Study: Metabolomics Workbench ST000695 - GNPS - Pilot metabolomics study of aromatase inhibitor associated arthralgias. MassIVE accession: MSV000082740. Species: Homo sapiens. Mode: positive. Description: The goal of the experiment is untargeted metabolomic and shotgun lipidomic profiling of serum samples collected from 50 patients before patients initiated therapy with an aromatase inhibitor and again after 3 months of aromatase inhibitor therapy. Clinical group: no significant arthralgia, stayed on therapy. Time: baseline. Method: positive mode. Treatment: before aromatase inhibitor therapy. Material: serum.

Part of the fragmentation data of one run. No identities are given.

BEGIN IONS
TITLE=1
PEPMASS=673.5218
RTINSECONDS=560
281.2814 3
358.3330 18
638.6106 100
673.5206 8
END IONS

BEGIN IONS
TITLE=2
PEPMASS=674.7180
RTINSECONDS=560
359.3443 16
639.6197 100
END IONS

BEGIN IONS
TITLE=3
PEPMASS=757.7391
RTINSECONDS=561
83.0873 1
100.1131 24
184.0763 2
185.0733 1
337.2390 2
338.2393 3
355.2550 3
356.2596 2
696.6001 1
697.5518 1
697.5862 9
715.6021 2
755.1562 1
757.7384 100
END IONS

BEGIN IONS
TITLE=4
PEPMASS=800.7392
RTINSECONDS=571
184.0737 12
236.2318 5
262.2521 4
264.2682 20
412.0504 3
479.4152 7
502.4966 18
503.3952 6
505.4238 9
520.5113 9
533.4579 3
543.4545 4
561.4822 4
571.4692 7
599.5050 8
782.7338 100
783.6595 4
800.7444 39
END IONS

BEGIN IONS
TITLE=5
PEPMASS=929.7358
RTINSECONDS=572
59.0639 10
195.0393 2
357.1296 1
616.5051 1
630.5113 2
735.5718 2
735.5854 1
762.4965 1
832.5670 1
836.5140 4
844.6418 2
847.6654 1
848.6210 2
850.5216 5
869.6163 1
869.6849 2
869.7141 2
870.6362 1
894.6265 2
912.7239 2
926.7304 1
929.7283 100
END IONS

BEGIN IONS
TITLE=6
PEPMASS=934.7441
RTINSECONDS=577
184.0752 1
337.2749 2
339.2850 3
613.4660 3
613.4844 4
621.4750 2
623.4993 41
625.5154 16
876.6788 1
917.7173 17
934.7458 100
END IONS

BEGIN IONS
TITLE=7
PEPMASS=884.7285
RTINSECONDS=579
184.0739 1
313.2677 2
549.4900 2
571.4752 1
573.4835 38
575.5003 32
577.5186 4
589.4830 2
597.4728 2
599.4955 5
601.5125 4
611.4509 2
611.4754 1
625.5204 3
849.6910 4
867.6997 17
884.7333 100
END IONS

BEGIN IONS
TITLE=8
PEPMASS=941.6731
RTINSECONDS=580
116.9692 4
195.0341 71
201.1638 7
578.5107 7
595.4534 5
596.4772 22
619.4638 9
619.5007 7
620.4678 17
620.4969 5
620.5444 9
621.4835 16
621.5204 5
622.4786 9
622.4910 31
642.4812 5
642.5116 7
648.4961 7
668.5140 5
883.7289 6
924.7421 18
941.6771 100
END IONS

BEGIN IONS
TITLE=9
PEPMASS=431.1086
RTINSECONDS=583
116.9676 16
195.0345 72
237.0819 100
431.1148 9
END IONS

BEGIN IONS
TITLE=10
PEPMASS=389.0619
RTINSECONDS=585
116.9682 24
134.9794 5
195.0361 100
371.0552 19
389.0656 6
END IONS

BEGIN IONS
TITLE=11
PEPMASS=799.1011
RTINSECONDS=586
217.0183 50
411.0425 100
542.4957 7
587.0671 5
605.0714 25
796.1850 6
799.1115 7
END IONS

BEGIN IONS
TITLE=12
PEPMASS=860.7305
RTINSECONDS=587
313.2741 4
549.4858 57
551.5004 22
573.4861 4
575.5009 7
577.5181 12
587.4606 4
589.4747 2
843.6995 15
860.7282 100
END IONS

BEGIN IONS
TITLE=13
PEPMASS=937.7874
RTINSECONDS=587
339.2891 9
340.2919 6
615.4824 3
616.4951 12
623.4911 3
624.5031 7
625.5139 48
626.5201 100
627.5365 4
628.5249 3
920.7427 39
END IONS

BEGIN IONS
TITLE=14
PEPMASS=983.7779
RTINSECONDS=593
59.0638 4
184.0737 3
195.0273 1
195.0394 1
571.4674 2
597.4924 2
686.6038 2
788.6158 1
789.5735 2
789.6105 9
789.6460 3
797.6821 6
898.6497 2
898.6869 11
901.6963 2
923.6666 8
923.6997 1
924.7413 1
925.7264 2
939.6885 6
983.7670 100
END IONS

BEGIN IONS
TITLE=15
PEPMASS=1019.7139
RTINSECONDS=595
116.9686 5
195.0360 100
823.7075 5
824.6665 5
825.6681 28
1019.7141 100
END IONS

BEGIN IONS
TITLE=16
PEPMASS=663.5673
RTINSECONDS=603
179.1842 4
295.2294 22
369.3462 100
369.3705 32
439.1942 6
439.3762 12
495.2516 37
495.2805 28
551.3143 39
607.3727 38
607.3995 31
663.5605 89
END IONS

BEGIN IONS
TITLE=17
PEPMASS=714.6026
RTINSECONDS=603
135.1202 3
179.1810 4
193.1964 3
259.2400 4
367.3350 25
369.3504 100
385.3489 13
714.5997 55
END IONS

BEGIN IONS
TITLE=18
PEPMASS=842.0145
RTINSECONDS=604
184.0704 38
250.2520 11
509.4339 21
521.4612 11
522.4479 11
523.4807 21
533.4603 11
535.4561 24
535.4800 38
544.5469 100
547.4786 51
549.5104 24
552.4984 22
554.5113 5
561.4855 5
561.5106 27
563.4972 16
563.5114 5
575.5005 17
589.5153 22
783.5599 91
824.7289 13
END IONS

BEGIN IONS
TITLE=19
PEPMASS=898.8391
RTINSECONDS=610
339.2872 5
551.4919 5
574.4880 5
575.4995 23
576.5055 49
577.5090 47
597.4842 11
598.4896 39
599.4963 62
600.5056 64
601.5108 89
602.5204 48
603.5245 54
604.5347 5
605.5404 5
624.5042 12
625.5107 18
626.5187 10
627.5204 13
863.7365 10
881.7482 100
895.8878 5
END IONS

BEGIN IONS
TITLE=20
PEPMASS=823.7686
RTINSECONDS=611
521.4560 8
522.4571 25
523.4627 55
524.4676 76
525.4775 65
526.4795 45
547.4694 11
548.4736 48
549.4775 100
550.4822 100
551.4927 46
552.4960 37
575.4996 6
576.5051 33
577.5089 70
578.5120 69
579.5230 14
580.5275 14
605.5356 7
606.5436 8
806.7211 9
END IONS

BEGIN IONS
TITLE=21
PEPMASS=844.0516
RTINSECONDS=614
184.0697 100
537.4867 19
544.5533 56
571.4731 57
576.5044 58
826.7880 23
END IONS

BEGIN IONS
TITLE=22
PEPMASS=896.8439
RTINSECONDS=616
203.1798 4
269.2263 5
287.2372 7
313.2739 8
337.2731 5
339.2877 4
549.4856 10
551.5021 15
573.4854 3
575.5019 100
577.5170 29
597.4854 15
599.5014 27
601.5175 7
623.5023 39
625.5157 8
861.7286 3
879.7407 33
END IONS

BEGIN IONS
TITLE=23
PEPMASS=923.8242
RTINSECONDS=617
287.2374 7
313.2632 6
337.2735 7
339.2897 8
575.5019 30
576.5056 47
577.5173 19
578.5203 32
600.5037 8
601.5182 55
602.5213 100
603.5330 12
604.5342 23
623.5005 21
624.5058 44
625.5157 21
626.5207 42
649.5175 11
650.5212 30
888.7428 6
906.7603 65
920.8176 6
END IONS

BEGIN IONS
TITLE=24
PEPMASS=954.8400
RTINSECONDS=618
83.0882 1
100.1136 7
575.5029 1
576.5112 2
577.5157 1
578.5205 1
599.5025 1
601.5169 1
602.5213 1
624.5157 1
649.5173 1
760.5789 2
894.6888 1
937.7675 1
937.8463 1
937.8682 1
954.8409 100
END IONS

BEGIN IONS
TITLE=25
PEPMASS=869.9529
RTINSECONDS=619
184.0691 13
535.4753 35
537.4880 100
547.4737 15
549.4790 40
553.4869 12
561.4845 82
563.4826 13
572.5717 56
574.4836 30
575.4886 52
575.5093 56
577.5156 41
580.5347 13
581.5426 13
599.4984 27
600.5182 13
603.5448 16
605.5540 13
811.5804 30
852.8358 23
866.8899 12
END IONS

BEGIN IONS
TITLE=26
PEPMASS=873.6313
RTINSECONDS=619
243.2106 4
261.2213 8
262.2247 4
263.2369 5
313.2735 7
339.2886 5
550.4894 5
573.4862 40
574.4897 62
575.5010 83
576.5035 100
577.5169 48
578.5203 72
599.5012 68
600.5043 97
601.5176 18
602.5201 37
604.5352 5
838.7351 12
855.7405 4
856.7449 76
870.9589 7
END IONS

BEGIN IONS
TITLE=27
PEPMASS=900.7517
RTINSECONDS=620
339.2854 4
340.2910 4
575.5009 7
576.5036 16
577.5082 17
578.5199 6
579.5227 5
598.4895 4
599.4990 26
600.5051 72
601.5104 100
602.5205 82
603.5246 97
604.5360 31
605.5389 33
625.5162 5
626.5190 16
627.5240 22
629.5368 4
865.7500 11
883.7625 88
897.8929 5
END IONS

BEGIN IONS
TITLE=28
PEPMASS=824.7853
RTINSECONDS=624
523.4690 19
524.4748 50
525.4775 48
549.4862 24
550.4901 82
551.4939 100
552.5045 22
553.5089 24
577.5193 9
578.5206 37
579.5248 50
END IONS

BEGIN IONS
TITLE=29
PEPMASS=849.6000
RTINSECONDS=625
313.2724 3
549.4853 67
550.4884 78
551.5008 47
552.5039 61
575.5000 89
576.5033 100
577.5159 44
578.5189 62
603.5333 13
604.5367 29
832.7434 10
847.0383 5
END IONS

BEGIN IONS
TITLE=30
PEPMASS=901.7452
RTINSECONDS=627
601.5168 71
602.5198 100
603.5333 41
604.5353 67
866.7662 3
884.7750 26
END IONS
